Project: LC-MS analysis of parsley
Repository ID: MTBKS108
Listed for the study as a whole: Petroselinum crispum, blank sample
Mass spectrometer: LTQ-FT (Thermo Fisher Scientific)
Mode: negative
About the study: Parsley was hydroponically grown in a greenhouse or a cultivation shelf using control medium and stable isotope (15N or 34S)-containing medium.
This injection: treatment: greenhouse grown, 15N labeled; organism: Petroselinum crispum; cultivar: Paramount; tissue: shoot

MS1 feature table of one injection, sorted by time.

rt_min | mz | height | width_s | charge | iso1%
44.88 | 559.1675 | 7.6e4 | 26 | 1 | 24
44.88 | 463.2191 | 7.5e4 | 18 | 1 | 19
44.88 | 943.4031 | 6.3e4 | 18 | 1 | 46
44.88 | 881.4030 | 3.9e4 | 16 | 1 | 43
44.88 | 683.1832 | 3.7e4 | 12 | 1 | 29
44.88 | 1179.4366 | 3.6e4 | 12 | 1 | 41
44.88 | 729.3919 | 2.6e4 | 30 | 1 | 40
44.88 | 881.3671 | 2.0e4 | 16 | 1 | 37
44.88 | 973.4496 | 2.0e4 | 16 | - | -
44.91 | 963.3717 | 5.3e4 | 12 | 1 | 43
44.91 | 727.3031 | 3.6e4 | 14 | 1 | 31
44.91 | 597.3135 | 2.2e4 | 14 | - | -
44.94 | 891.4240 | 6.7e4 | 10 | 1 | 52
44.94 | 1107.4146 | 2.4e4 | 12 | 1 | 42
44.94 | 917.3672 | 2.4e4 | 14 | 1 | 45
44.94 | 1013.4813 | 2.1e4 | 12 | 1 | 52
44.94 | 371.2081 | 2.0e4 | 12 | - | -
44.94 | 581.6540 | 1.8e4 | 14 | - | -
44.94 | 927.4088 | 1.7e4 | 14 | 1 | 41
44.98 | 935.4135 | 5.1e4 | 14 | 1 | 46
44.98 | 1053.5134 | 4.6e4 | 10 | 1 | 60
44.98 | 465.2712 | 3.5e4 | 18 | - | -
44.98 | 539.2272 | 3.5e4 | 12 | 1 | 31
44.98 | 566.2460 | 3.2e4 | 12 | - | -
44.98 | 567.2428 | 2.6e4 | 14 | - | -
44.98 | 981.4556 | 1.7e4 | 16 | 1 | 49
44.98 | 965.4251 | 1.7e4 | 12 | 1 | 54
45.01 | 603.1938 | 2.8e4 | 16 | 1 | 28
45.01 | 1007.4342 | 2.4e4 | 12 | 1 | 54
45.01 | 917.4044 | 2.3e4 | 14 | 1 | 39
45.01 | 1315.4526 | 1.8e4 | 12 | 1 | 63
45.04 | 589.2508 | 5.7e4 | 16 | 1 | 22
45.04 | 767.2045 | 4.2e4 | 36 | - | -
45.04 | 991.4401 | 1.8e4 | 14 | 1 | 49
45.04 | 875.3564 | 1.8e4 | 19 | 1 | 62
45.04 | 923.2471 | 1.8e4 | 12 | 1 | 60
45.04 | 557.1516 | 1.7e4 | 19 | - | -
45.04 | 480.4814 | 1.7e4 | 16 | - | -
45.07 | 665.3425 | 6.3e4 | 14 | 1 | 28
45.07 | 769.3868 | 3.8e4 | 18 | 1 | 37
45.07 | 873.3403 | 3.2e4 | 12 | 1 | 40
45.07 | 395.1919 | 2.8e4 | 8 | - | -
45.11 | 733.2196 | 9.3e4 | 12 | 1 | 38
45.11 | 415.1614 | 4.7e4 | 16 | 1 | 23
45.11 | 669.2409 | 4.2e4 | 14 | 1 | 27
45.11 | 977.4447 | 3.2e4 | 19 | 1 | 65
45.11 | 975.4660 | 2.8e4 | 16 | 1 | 51
45.11 | 581.6229 | 2.3e4 | 30 | - | -
45.11 | 833.3457 | 2.2e4 | 17 | 1 | 35
45.11 | 831.3294 | 2.1e4 | 12 | 1 | 36
45.11 | 745.3292 | 1.8e4 | 20 | 1 | 38
45.11 | 689.2302 | 1.7e4 | 12 | 1 | 25
45.14 | 371.1716 | 7.9e4 | 16 | 1 | 16
45.14 | 585.1831 | 5.0e4 | 16 | 1 | 28
45.14 | 477.1984 | 3.1e4 | 32 | 1 | 23
45.14 | 727.3759 | 2.5e4 | 14 | 1 | 32
45.14 | 593.2093 | 2.2e4 | 20 | 1 | 21
45.14 | 771.4026 | 2.1e4 | 20 | - | -
45.17 | 655.2555 | 3.5e4 | 14 | - | -
45.17 | 843.4244 | 2.3e4 | 72 | 1 | 42
45.17 | 661.2715 | 1.8e4 | 14 | 1 | 30
45.17 | 667.1520 | 1.7e4 | 18 | 1 | 34
45.17 | 847.2677 | 1.7e4 | 12 | 1 | 64
45.20 | 811.3609 | 6.2e4 | 12 | 1 | 31
45.20 | 827.2976 | 3.3e4 | 10 | 1 | 43
45.20 | 813.3773 | 2.6e4 | 14 | 1 | 46
45.20 | 675.2513 | 2.6e4 | 18 | 1 | 29
45.20 | 581.6417 | 2.4e4 | 8 | - | -
45.20 | 780.2311 | 1.8e4 | 14 | - | -
45.24 | 699.3810 | 8.9e4 | 14 | 1 | 37
45.24 | 781.3502 | 5.7e4 | 14 | 1 | 32
45.24 | 813.1878 | 5.6e4 | 16 | 1 | 44
45.24 | 485.1671 | 4.4e4 | 14 | 1 | 22
45.24 | 547.2040 | 4.4e4 | 14 | 1 | 28
45.24 | 883.3814 | 3.7e4 | 12 | 1 | 44
45.24 | 653.1516 | 3.7e4 | 20 | 1 | 35
45.24 | 737.2386 | 2.1e4 | 12 | 1 | 43
45.27 | 635.1259 | 7.3e4 | 14 | 1 | 27
45.27 | 611.1625 | 2.9e4 | 14 | 1 | 33
45.27 | 697.1623 | 2.8e4 | 18 | 1 | 36
45.27 | 1093.3410 | 2.1e4 | 22 | 1 | 71
45.30 | 763.2672 | 3.6e4 | 14 | 1 | 40
45.30 | 697.2655 | 2.3e4 | 26 | 1 | 34
45.30 | 1089.3313 | 2.1e4 | 10 | 1 | 44
45.30 | 919.3464 | 2.0e4 | 24 | 1 | 55
45.30 | 621.2769 | 1.8e4 | 24 | - | -
45.30 | 901.4295 | 1.7e4 | 14 | 1 | 53
45.34 | 827.3556 | 6.7e4 | 15 | 1 | 39
45.34 | 567.1725 | 5.6e4 | 12 | 1 | 25
45.34 | 549.2198 | 4.9e4 | 15 | 1 | 28
45.34 | 839.2982 | 3.6e4 | 16 | 1 | 35
45.34 | 593.2820 | 3.5e4 | 38 | 1 | 31
45.34 | 526.2176 | 2.3e4 | 11 | - | -
45.34 | 1195.3020 | 2.2e4 | 9 | - | -
45.34 | 650.0304 | 2.0e4 | 8 | - | -
45.34 | 855.2881 | 1.9e4 | 15 | 1 | 51
45.34 | 768.2084 | 1.7e4 | 36 | - | -
45.34 | 513.2560 | 1.7e4 | 13 | - | -
45.37 | 515.1776 | 6.1e4 | 15 | 1 | 22
45.37 | 761.2519 | 5.5e4 | 14 | 1 | 40
